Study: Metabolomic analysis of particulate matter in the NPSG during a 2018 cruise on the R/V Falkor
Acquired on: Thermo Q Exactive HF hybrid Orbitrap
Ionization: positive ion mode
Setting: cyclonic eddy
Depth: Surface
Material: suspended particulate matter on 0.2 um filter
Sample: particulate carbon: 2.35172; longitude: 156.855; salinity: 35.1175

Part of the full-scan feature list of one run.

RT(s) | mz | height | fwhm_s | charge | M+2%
586 | 143.011 | 1.3e5 | 196 | - | -
586 | 230.139 | 1.1e5 | 327 | - | -
586 | 396.970 | 9.8e4 | 28 | - | -
586 | 297.170 | 4.8e4 | 6 | - | -
587 | 153.055 | 1.5e5 | 266 | - | -
587 | 284.988 | 1.1e5 | 193 | - | -
587 | 101.985 | 7.6e4 | 197 | - | -
587 | 352.980 | 6.2e4 | 16 | - | -
587 | 439.995 | 6.1e4 | 14 | - | -
587 | 398.968 | 5.6e4 | 6 | - | -
587 | 257.102 | 5.4e4 | 15 | - | -
587 | 226.144 | 5.2e4 | 6 | - | -
587 | 394.007 | 5.0e4 | 6 | - | -
587 | 115.557 | 4.7e4 | 6 | - | -
587 | 179.143 | 4.2e4 | 8 | - | -
588 | 241.019 | 2.6e5 | 28 | - | -
588 | 140.004 | 2.5e5 | 146 | - | -
588 | 63.064 | 2.1e5 | 65 | - | -
588 | 199.006 | 1.7e5 | 196 | - | -
588 | 95.049 | 7.3e4 | 14 | - | -
588 | 120.066 | 6.3e4 | 32 | - | -
588 | 151.148 | 4.9e4 | 9 | - | -
588 | 222.149 | 4.4e4 | 6 | - | -
589 | 140.067 | 7.1e4 | 182 | - | -
589 | 294.155 | 5.6e4 | 9 | - | -
589 | 195.974 | 5.1e4 | 6 | - | -
589 | 143.070 | 4.8e4 | 11 | - | -
589 | 231.983 | 2.8e5 | 193 | - | -
589 | 206.102 | 2.6e5 | 23 | - | -
589 | 314.002 | 1.7e5 | 155 | - | -
589 | 158.015 | 1.5e5 | 28 | - | -
589 | 250.111 | 1.1e5 | 18 | - | -
589 | 218.103 | 6.8e4 | 85 | - | -
589 | 280.139 | 5.2e4 | 19 | - | -
589 | 498.951 | 4.8e4 | 10 | - | -
589 | 175.112 | 4.6e4 | 5 | - | -
589 | 203.092 | 4.5e4 | 6 | - | -
589 | 206.078 | 4.4e4 | 9 | - | -
590 | 146.092 | 2.0e5 | 13 | - | -
590 | 138.028 | 1.6e5 | 199 | - | -
590 | 185.026 | 7.7e4 | 85 | - | -
590 | 328.978 | 6.9e4 | 192 | - | -
590 | 225.149 | 6.1e4 | 34 | - | -
590 | 166.082 | 5.7e4 | 15 | - | -
590 | 131.082 | 5.7e4 | 7 | - | -
590 | 160.012 | 5.5e4 | 12 | - | -
590 | 265.074 | 5.2e4 | 11 | - | -
591 | 129.102 | 2.9e5 | 32 | - | -
591 | 124.038 | 1.8e5 | 199 | - | -
591 | 127.087 | 1.5e5 | 4 | - | -
591 | 140.082 | 1.1e5 | 26 | - | -
591 | 100.087 | 9.4e4 | 88 | - | -
591 | 138.055 | 6.5e4 | 14 | - | -
591 | 127.098 | 5.0e4 | 14 | - | -
592 | 83.015 | 1.6e5 | 197 | - | -
592 | 192.069 | 1.4e5 | 13 | - | -
592 | 106.087 | 1.3e5 | 204 | - | -
592 | 142.002 | 7.7e4 | 34 | - | -
592 | 266.160 | 5.4e4 | 15 | - | -
592 | 199.133 | 5.2e4 | 6 | - | -
593 | 126.041 | 1.9e5 | 199 | - | -
593 | 391.284 | 4.5e4 | 12 | - | -
594 | 286.165 | 4.2e4 | 8 | - | -
595 | 179.107 | 2.2e5 | 460 | - | -
595 | 125.060 | 1.8e5 | 533 | - | -
595 | 111.044 | 1.4e5 | 211 | - | -
595 | 240.998 | 1.2e5 | 195 | - | -
595 | 222.057 | 1.1e5 | 194 | - | -
595 | 195.102 | 1.1e5 | 428 | - | -
595 | 207.073 | 9.7e4 | 159 | - | -
595 | 152.107 | 9.6e4 | 296 | - | -
595 | 85.048 | 8.5e4 | 16 | - | -
595 | 302.160 | 7.4e4 | 317 | - | -
595 | 246.134 | 7.1e4 | 68 | - | -
595 | 226.107 | 6.9e4 | 22 | - | -
595 | 154.123 | 6.9e4 | 185 | - | -
595 | 313.164 | 6.5e4 | 12 | - | -
595 | 172.116 | 6.2e4 | 93 | - | -
595 | 241.155 | 5.9e4 | 22 | - | -
595 | 325.201 | 5.2e4 | 10 | - | -
595 | 271.190 | 5.0e4 | 13 | - | -
595 | 112.040 | 4.6e4 | 4 | - | -
595 | 195.974 | 4.5e4 | 7 | - | -
595 | 140.079 | 4.3e4 | 7 | - | -
595 | 190.957 | 4.3e4 | 5 | - | -
596 | 318.191 | 2.2e5 | 444 | - | -
596 | 243.123 | 1.4e5 | 445 | - | -
596 | 288.181 | 1.3e5 | 320 | - | -
596 | 255.159 | 1.2e5 | 309 | - | -
596 | 228.123 | 9.3e4 | 71 | - | -
596 | 422.238 | 6.2e4 | 28 | - | -
596 | 294.155 | 5.8e4 | 5 | - | -
596 | 112.084 | 5.6e4 | 38 | - | -
596 | 106.066 | 5.5e4 | 15 | - | -
596 | 224.037 | 5.1e4 | 16 | - | -
596 | 153.127 | 5.0e4 | 84 | - | -
597 | 171.076 | 2.7e5 | 16 | - | -
597 | 60.058 | 9.5e4 | 8 | - | -
597 | 360.202 | 6.2e4 | 88 | - | -
598 | 156.102 | 8.9e4 | 293 | - | -
598 | 148.074 | 8.0e4 | 17 | - | -
598 | 226.144 | 5.8e4 | 171 | - | -
598 | 408.259 | 5.3e4 | 7 | - | -
599 | 210.072 | 2.6e5 | 14 | - | -
599 | 93.070 | 1.3e5 | 513 | - | -
599 | 148.106 | 1.3e5 | 104 | - | -
599 | 185.081 | 1.3e5 | 211 | - | -
599 | 251.099 | 6.3e4 | 12 | - | -
599 | 368.228 | 6.2e4 | 59 | - | -
599 | 292.139 | 5.9e4 | 21 | - | -
599 | 438.270 | 5.1e4 | 6 | - | -
599 | 185.154 | 5.0e4 | 24 | - | -
599 | 207.138 | 4.7e4 | 6 | - | -
599 | 380.228 | 1.7e5 | 92 | - | -
599 | 202.107 | 1.6e5 | 15 | - | -
599 | 392.228 | 1.3e5 | 203 | - | -
599 | 105.070 | 1.3e5 | 444 | - | -
599 | 169.134 | 9.1e4 | 204 | - | -
599 | 137.060 | 6.6e4 | 19 | - | -
599 | 112.051 | 6.0e4 | 18 | - | -
599 | 251.128 | 5.8e4 | 54 | - | -
599 | 203.092 | 5.3e4 | 9 | - | -
599 | 113.096 | 4.6e4 | 15 | - | -
600 | 292.175 | 1.7e5 | 199 | - | -
600 | 420.259 | 7.0e4 | 199 | - | -
600 | 173.081 | 6.2e4 | 19 | - | -
600 | 125.020 | 4.5e4 | 11 | - | -
601 | 204.123 | 2.7e5 | 37 | - | -
601 | 170.118 | 1.8e5 | 464 | - | -
601 | 276.144 | 1.5e5 | 200 | - | -
601 | 119.086 | 1.3e5 | 340 | - | -
601 | 348.202 | 1.3e5 | 206 | - | -
601 | 324.202 | 1.2e5 | 198 | - | -
601 | 151.112 | 1.2e5 | 442 | - | -
601 | 332.083 | 1.1e5 | 11 | - | -
601 | 258.134 | 8.3e4 | 208 | - | -
601 | 320.170 | 8.0e4 | 196 | - | -
601 | 177.091 | 7.4e4 | 194 | - | -
601 | 316.176 | 7.4e4 | 207 | - | -
601 | 165.114 | 7.4e4 | 37 | - | -
601 | 352.197 | 7.0e4 | 85 | - | -
601 | 160.097 | 7.0e4 | 86 | - | -
601 | 85.029 | 6.8e4 | 30 | - | -
601 | 173.992 | 6.8e4 | 218 | - | -
601 | 102.055 | 6.1e4 | 18 | - | -
601 | 299.149 | 5.8e4 | 20 | - | -
601 | 128.954 | 5.6e4 | 29 | - | -
601 | 318.155 | 5.2e4 | 26 | - | -
601 | 251.164 | 4.6e4 | 13 | - | -
601 | 145.050 | 4.5e4 | 19 | - | -
602 | 282.118 | 2.2e5 | 14 | - | -
602 | 125.096 | 2.1e5 | 498 | - | -
602 | 378.212 | 1.8e5 | 73 | - | -
602 | 304.175 | 1.6e5 | 205 | - | -
602 | 168.044 | 1.5e5 | 198 | - | -
602 | 241.144 | 1.3e5 | 103 | - | -
602 | 246.170 | 1.2e5 | 216 | - | -
602 | 418.244 | 6.6e4 | 81 | - | -
602 | 332.170 | 6.4e4 | 178 | - | -
602 | 214.144 | 6.3e4 | 211 | - | -
602 | 280.176 | 6.2e4 | 40 | - | -
602 | 128.071 | 6.0e4 | 211 | - | -
602 | 167.071 | 5.4e4 | 10 | - | -
602 | 291.069 | 5.4e4 | 10 | - | -
602 | 360.238 | 5.3e4 | 10 | - | -
602 | 294.191 | 5.2e4 | 16 | - | -
602 | 337.205 | 5.1e4 | 16 | - | -
602 | 352.233 | 4.6e4 | 8 | - | -
602 | 273.170 | 4.3e4 | 13 | - | -
603 | 253.180 | 5.3e4 | 27 | - | -
604 | 102.046 | 5.4e4 | 5 | - | -
604 | 365.106 | 4.3e4 | 4 | - | -
605 | 360.150 | 2.6e5 | 12 | - | -
605 | 377.133 | 2.0e5 | 14 | - | -
605 | 377.146 | 9.1e4 | 13 | - | -
605 | 133.061 | 8.0e4 | 20 | - | -
605 | 337.153 | 7.0e4 | 10 | - | -
605 | 352.980 | 5.6e4 | 12 | - | -
605 | 119.069 | 4.4e4 | 9 | - | -
606 | 338.217 | 5.6e4 | 43 | - | -
606 | 191.107 | 4.9e4 | 10 | - | -
606 | 184.075 | 4.8e4 | 7 | - | -
607 | 336.202 | 2.7e5 | 200 | - | -
607 | 155.070 | 1.5e5 | 204 | - | -
607 | 308.170 | 1.3e5 | 200 | - | -
607 | 365.093 | 1.0e5 | 11 | - | -
607 | 382.244 | 8.4e4 | 102 | - | -
607 | 229.107 | 7.4e4 | 90 | - | -
607 | 232.118 | 5.9e4 | 64 | - | -
607 | 172.133 | 5.4e4 | 17 | - | -
607 | 247.167 | 5.3e4 | 8 | - | -
607 | 134.081 | 4.5e4 | 8 | - | -
607 | 89.042 | 4.5e4 | 8 | - | -
607 | 354.940 | 4.2e4 | 8 | - | -
607 | 105.045 | 4.0e4 | 6 | - | -
608 | 99.045 | 2.8e5 | 209 | - | -
608 | 211.133 | 2.8e5 | 497 | - | -
608 | 334.186 | 2.7e5 | 204 | 1 | -
608 | 278.160 | 2.2e5 | 205 | - | -
608 | 306.191 | 1.6e5 | 200 | - | -
